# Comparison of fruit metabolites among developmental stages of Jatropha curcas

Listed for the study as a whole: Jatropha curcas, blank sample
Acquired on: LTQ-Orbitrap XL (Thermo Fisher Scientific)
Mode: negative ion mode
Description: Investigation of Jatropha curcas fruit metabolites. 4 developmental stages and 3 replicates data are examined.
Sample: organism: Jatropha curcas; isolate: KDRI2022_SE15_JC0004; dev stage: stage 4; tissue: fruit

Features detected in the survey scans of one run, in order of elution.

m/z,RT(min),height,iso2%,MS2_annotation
387.114,6.48,5.0e7,2,
729.229,6.48,4.9e7,7,
341.108,6.48,9.6e6,2,
683.224,6.48,8.5e6,6,
377.085,6.48,2.8e6,27,
561.077,6.48,1.9e6,59,
1025.340,6.51,3.4e6,11,
1071.345,6.51,3.3e6,14,
1367.455,6.51,1.2e6,19,
1412.953,6.51,9.8e5,-,
533.135,6.54,2.1e6,-,
578.193,6.54,1.4e6,4,
1070.337,6.54,1.1e6,-,
1242.397,6.54,7.5e5,-,
191.020,6.56,1.4e6,-,
701.234,6.59,1.8e6,6,
813.190,6.59,7.7e5,-,
426.021,6.62,3.3e6,1,
359.119,6.62,2.9e6,-,
768.137,6.62,1.8e6,5,
690.217,6.62,1.8e6,6,
403.109,6.62,1.3e6,-,
533.171,6.65,6.8e6,3,
505.176,6.65,1.1e6,-,
549.166,6.65,1.0e6,-,
281.051,6.65,1.0e6,-,
191.056,6.68,8.1e6,-,
447.134,6.68,3.4e6,-,
105.019,6.68,2.9e6,-,
415.108,6.68,2.1e6,-,
371.119,6.68,1.3e6,-,
383.119,6.68,9.6e5,-,
521.171,6.71,2.2e6,-,
329.072,6.71,1.4e6,-,
753.229,6.71,1.3e6,7,
486.145,6.71,7.9e5,-,
144.030,6.73,7.8e5,-,
182.046,6.76,5.2e6,-,
269.051,6.76,2.4e6,-,
149.045,6.76,2.2e6,-,
524.161,6.76,1.7e6,-,
226.035,6.76,1.4e6,-,
251.040,6.82,2.0e6,-,
313.041,6.82,1.7e6,-,
742.067,6.82,1.1e6,5,
205.035,6.82,1.1e6,-,
572.154,6.82,1.1e6,4,
223.046,6.85,2.9e6,-,
173.009,6.85,1.8e6,-,
373.098,6.85,1.4e6,-,
236.023,6.85,1.1e6,-,
471.134,6.85,1.0e6,-,
129.019,6.85,7.9e5,-,
218.962,6.88,2.8e6,-,
348.102,6.88,1.6e6,4,
209.066,6.91,1.5e7,1,
220.959,6.91,1.7e6,14,
419.140,6.91,1.7e6,-,
433.119,6.91,1.5e6,-,
551.181,6.91,1.4e6,-,
885.271,6.91,1.3e6,9,
899.250,6.94,2.2e6,8,
389.129,6.94,2.1e6,-,
149.045,6.97,8.4e6,2,
521.171,6.97,1.4e6,4,
401.093,6.97,9.1e5,-,
359.119,6.99,3.0e6,-,
329.108,6.99,2.5e6,-,
191.056,6.99,1.8e6,-,
491.160,6.99,1.4e6,-,
299.098,6.99,1.3e6,-,
180.059,6.99,1.2e6,-,
220.046,6.99,8.6e5,-,
397.075,6.99,7.4e5,-,
341.072,7.02,4.2e6,-,
371.082,7.02,3.4e6,-,
237.025,7.02,1.5e6,-,
281.014,7.02,9.6e5,-,
473.150,7.05,2.8e6,2,
144.030,7.05,2.7e6,-,
323.028,7.05,1.1e6,-,
115.004,7.08,6.7e6,1,
325.041,7.08,3.4e6,-,
607.172,7.08,3.0e6,3,
643.171,7.08,2.1e6,4,
777.193,7.08,2.0e6,-,
579.177,7.08,8.5e5,-,
133.014,7.10,1.6e8,1,
267.035,7.10,1.8e7,2,
191.020,7.10,8.3e6,-,
337.077,7.10,2.0e6,-,
455.103,7.10,1.7e6,-,
653.032,7.13,9.3e5,-,
133.014,7.16,1.4e8,1,
115.004,7.16,1.1e7,1,
115.004,7.18,1.0e7,1,
133.012,7.24,1.0e6,-,
115.004,7.26,8.8e6,-,
475.129,7.29,1.4e6,3,
115.004,7.34,6.2e6,-,
518.114,7.34,8.7e5,5,
188.056,7.37,8.6e5,-,
173.009,7.40,1.5e6,-,
145.014,7.46,1.3e6,-,
179.056,7.65,4.4e6,-,
304.991,7.71,4.7e6,6,
133.012,7.74,8.4e5,-,
133.014,7.79,6.8e7,-,
115.003,7.82,5.7e6,-,
963.339,7.88,9.3e5,-,
115.004,7.90,5.4e6,-,
133.014,7.99,4.0e7,-,
179.056,8.13,4.5e6,-,
133.014,8.16,1.8e7,-,
203.019,8.19,5.1e6,2,
207.051,8.22,2.4e6,2,
161.045,8.22,1.2e6,-,
226.064,8.22,7.7e5,-,
207.059,8.42,7.8e5,-,
160.956,8.45,1.4e6,-,
348.101,8.48,4.9e6,3,
394.107,8.48,9.8e5,-,
133.050,8.60,1.0e6,-,
111.009,8.71,3.8e6,-,
421.001,8.80,3.2e6,-,
111.009,8.85,6.6e6,-,
111.009,8.91,6.9e6,-,
613.028,8.91,1.5e6,-,
129.019,8.94,1.6e6,-,
383.046,8.99,1.1e7,2,
111.009,8.99,8.1e6,1,
191.019,9.02,9.0e7,1,
1021.344,9.13,1.1e6,-,
133.014,9.50,2.2e6,-,
264.967,9.50,1.0e6,-,
394.107,9.50,9.4e5,4,
348.101,9.52,4.3e6,-,
337.077,9.58,1.4e6,-,
133.050,9.61,1.8e6,-,
134.047,9.61,1.2e6,-,
662.100,9.61,7.4e5,-,
854.126,9.64,1.2e6,-,
203.019,9.64,7.5e5,-,
395.046,9.67,7.4e5,-,
191.019,9.72,9.8e7,2,
383.046,9.72,1.3e7,2,
111.009,9.72,9.0e6,-,
192.023,9.72,6.6e6,1,
129.019,9.72,2.0e6,-,
173.009,9.72,7.9e5,-,
613.028,9.75,1.1e6,7,
111.009,9.78,8.2e6,-,
421.001,9.78,2.0e6,-,
1021.345,9.78,1.0e6,-,
160.061,9.98,1.1e6,-,
128.035,10.03,2.0e6,-,
128.035,10.15,4.1e6,-,
133.050,10.15,9.7e5,-,
384.092,10.24,2.2e6,-,
204.087,10.39,9.8e5,-,
160.956,10.77,1.8e6,-,
162.953,11.15,1.2e6,-,
243.062,11.62,1.0e6,-,
289.067,11.65,1.8e6,-,
323.098,11.71,7.5e5,-,
117.019,11.74,3.8e6,-,
117.019,11.86,7.6e6,1,
466.127,11.86,8.1e5,5,
325.113,11.92,1.3e6,-,
316.049,11.92,7.8e5,-,
133.014,11.95,8.9e5,-,
515.160,12.04,1.8e6,-,
174.077,12.04,1.3e6,-,
850.740,12.13,1.0e6,-,
115.004,12.16,2.4e6,-,
685.181,12.19,3.8e6,-,
174.077,12.19,2.8e6,-,
464.112,12.19,1.6e6,-,
161.009,12.19,7.5e5,-,
924.257,12.22,1.1e6,-,
133.050,12.28,2.5e6,-,
493.118,12.30,8.9e5,-,
323.098,12.33,8.4e5,-,
573.075,12.36,1.9e6,3,
850.239,12.36,1.2e6,-,
312.094,12.39,1.7e6,-,
297.118,12.42,6.2e6,1,
295.103,12.42,1.2e6,-,
600.221,12.42,7.9e5,-,
457.155,12.57,4.1e6,2,
222.040,12.57,1.3e6,-,
309.118,12.57,8.9e5,-,
789.228,12.60,8.5e5,7,
493.118,12.63,3.1e6,-,
161.045,12.66,6.9e6,-,
367.043,12.71,1.2e6,24,
551.035,12.71,1.1e6,69,
331.066,12.74,3.1e7,1,
663.139,12.74,8.3e6,5,
297.118,12.74,5.0e6,-,
680.175,12.74,2.9e6,5,
265.092,12.85,3.9e6,-,
600.221,12.94,7.6e5,-,
160.956,13.03,1.9e6,-,
295.103,13.12,3.9e6,2,
162.953,13.12,1.3e6,-,
309.118,13.12,8.4e5,-,
536.111,13.15,9.8e5,9,
325.113,13.21,5.6e6,2,
350.087,13.21,2.0e6,-,
628.216,13.21,9.9e5,-,
331.066,13.29,3.3e6,-,
244.986,13.32,1.1e7,-,
490.979,13.32,9.4e6,7,
411.023,13.32,2.1e6,-,
169.014,13.32,1.5e6,-,
245.488,13.32,1.4e6,-,
245.984,13.32,9.1e5,-,
241.002,13.41,1.9e6,4,
368.098,13.61,6.9e6,1,
347.098,13.85,7.9e5,-,
160.956,13.99,1.9e6,-,
323.134,14.05,2.1e6,-,
567.191,14.08,8.8e5,-,
592.159,14.11,2.5e6,4,
463.019,14.11,8.3e5,69,
243.050,14.14,1.5e7,1,
487.108,14.14,7.5e6,3,
587.124,14.14,1.8e6,-,
343.066,14.17,3.9e6,2,
169.014,14.23,3.2e6,-,
347.098,14.29,1.1e6,-,
518.122,14.29,8.7e5,-,
169.014,14.32,6.4e6,-,
125.024,14.32,8.1e5,-,
411.023,14.43,2.8e7,4,
241.002,14.43,7.7e5,-,
659.181,14.54,1.2e6,6,
613.175,14.54,1.2e6,-,
229.071,14.57,4.0e6,-,
197.045,14.57,1.5e6,-,
487.108,14.60,1.5e6,-,
345.082,14.66,2.0e6,-,
160.956,14.66,1.7e6,-,
380.155,14.66,1.4e6,-,
499.144,14.66,8.9e5,-,
361.113,14.72,1.3e6,-,
1011.253,14.78,1.3e6,19,
291.108,14.78,7.8e5,-,
197.045,14.87,1.5e6,-,
160.956,14.90,1.9e6,-,
218.103,15.07,2.1e7,1,
437.213,15.07,8.7e6,1,
438.071,15.07,1.6e6,60,
254.079,15.07,1.0e6,29,
567.211,15.10,2.9e6,3,
309.118,15.10,7.9e5,-,
279.108,15.16,8.3e5,-,
331.066,15.22,3.7e6,-,
195.029,15.22,3.4e6,-,
179.056,15.22,2.9e6,-,
727.191,15.33,4.0e6,8,
207.059,15.39,1.5e6,-,
377.108,15.42,1.2e6,-,
345.118,15.42,1.1e6,-,
131.035,15.48,5.1e6,-,C5H7O4-
197.045,15.60,3.7e6,1,
153.055,15.60,9.0e5,-,
375.092,15.69,1.1e6,-,
218.962,15.75,8.4e6,62,
348.101,15.75,8.1e6,4,
160.956,15.75,2.2e6,-,
697.210,15.75,1.8e6,6,
394.107,15.75,1.7e6,-,
568.070,15.75,1.7e6,-,
570.067,15.75,1.2e6,15,
440.927,15.75,1.2e6,46,
875.324,15.75,1.1e6,-,
438.930,15.75,8.5e5,-,
222.956,15.75,7.5e5,-,
207.051,15.98,2.6e6,-,
264.967,15.98,1.3e6,-,
395.155,15.98,9.2e5,-,
162.953,16.04,1.2e6,-,
508.178,16.04,8.4e5,-,
179.056,16.13,3.8e6,-,
351.129,16.19,1.3e6,-,
299.076,16.22,8.4e6,1,
597.181,16.22,9.9e5,-,
648.185,16.22,7.9e5,-,
395.155,16.33,1.8e7,1,
791.317,16.33,2.2e6,8,
744.264,16.33,1.2e6,9,
431.131,16.33,1.0e6,30,
483.077,16.39,1.4e6,4,
472.157,16.39,1.2e6,-,
659.181,16.39,1.0e6,6,
160.956,16.42,1.8e6,-,
184.061,16.51,9.6e5,-,
252.051,16.59,7.7e5,-,
206.045,16.62,7.8e6,-,
555.154,16.62,1.3e6,-,
413.098,16.62,1.3e6,-,
983.062,16.65,3.3e6,14,
353.087,16.71,6.4e6,1,
578.152,16.83,1.1e6,-,
625.103,16.98,1.2e6,5,
243.050,17.00,2.7e6,-,
868.240,17.00,1.0e6,-,
651.180,17.03,1.2e6,-,
489.196,17.03,8.7e5,-,
1011.253,17.06,1.4e6,19,
198.077,17.09,3.6e6,-,
244.082,17.09,7.5e5,-,
597.144,17.12,1.4e6,4,
744.264,17.12,7.5e5,-,
395.155,17.15,7.8e6,1,
407.171,17.21,3.8e6,3,
203.082,17.21,3.2e6,-,
249.087,17.21,1.4e6,-,
443.191,17.27,1.2e6,-,
645.129,17.27,9.8e5,-,
483.076,17.30,4.5e6,2,
643.186,17.30,3.5e6,5,
597.181,17.30,7.7e5,-,
577.133,17.44,1.4e7,5,
987.092,17.44,1.2e7,12,
329.087,17.44,1.1e6,-,
926.242,17.44,7.4e5,17,
497.128,17.53,5.4e6,2,
451.123,17.53,2.6e6,-,
618.560,17.53,8.1e5,-,
425.165,17.56,1.5e6,-,
723.191,17.56,9.8e5,-,
800.232,17.56,8.2e5,-,
487.100,17.56,7.8e5,27,
675.191,17.59,9.4e5,7,
1133.302,17.65,1.2e6,18,
323.134,17.68,7.7e6,1,
1145.114,17.68,1.3e6,17,
985.077,17.74,2.3e6,-,
143.035,17.74,1.0e6,-,
807.087,17.77,7.6e6,7,
492.035,17.77,9.7e5,-,
465.102,17.80,1.4e6,-,
162.953,17.94,1.3e6,-,
293.123,17.97,6.3e6,-,C12H21O8-
631.056,18.00,9.6e5,-,
649.066,18.03,2.3e6,5,
425.165,18.06,7.8e5,-,
179.056,18.09,3.7e6,-,
160.956,18.12,2.1e6,-,
723.191,18.21,9.2e6,7,
769.196,18.21,9.5e5,10,
581.149,18.24,1.3e6,6,
869.249,18.26,2.1e6,12,
577.134,18.26,8.1e5,9,
325.092,18.35,2.3e6,-,
163.040,18.35,2.2e6,-,
463.181,18.35,1.9e6,-,
371.097,18.35,1.9e6,-,
436.087,18.35,8.3e5,-,
575.030,18.35,7.9e5,-,
865.196,18.41,4.1e6,13,
191.056,18.44,8.3e5,-,
1203.296,18.44,7.6e5,20,
337.092,18.47,4.9e7,1,
675.191,18.47,2.8e7,7,
163.040,18.47,6.1e6,-,
987.166,18.47,2.7e6,15,
686.201,18.47,2.0e6,6,
506.142,18.49,1.2e6,-,
662.129,18.49,1.1e6,-,
649.066,18.52,8.5e6,5,
631.056,18.52,1.6e6,-,
1153.259,18.58,1.3e6,29,
431.118,18.64,1.6e6,-,
391.124,18.72,1.2e6,-,
865.196,18.72,7.4e5,19,
633.072,18.75,3.4e6,-,C27H21O18-
179.056,18.78,3.5e6,-,
409.186,18.78,9.8e5,-,
568.070,18.81,1.0e6,73,
349.105,18.81,9.9e5,-,
875.324,18.81,9.5e5,-,
697.210,18.81,8.8e5,-,
207.059,18.84,1.2e6,-,
473.129,18.87,8.4e5,-,
579.134,18.93,9.0e6,4,
289.071,18.98,1.3e7,1,
335.076,18.98,1.3e7,1,
579.148,18.98,6.6e6,6,
638.179,18.98,2.8e6,6,
869.212,18.98,1.7e6,13,
509.040,18.98,1.6e6,60,
325.048,18.98,1.3e6,26,
1109.093,19.01,2.9e6,17,
325.092,19.04,2.6e6,-,
720.157,19.07,7.8e5,-,
657.181,19.10,1.0e6,7,
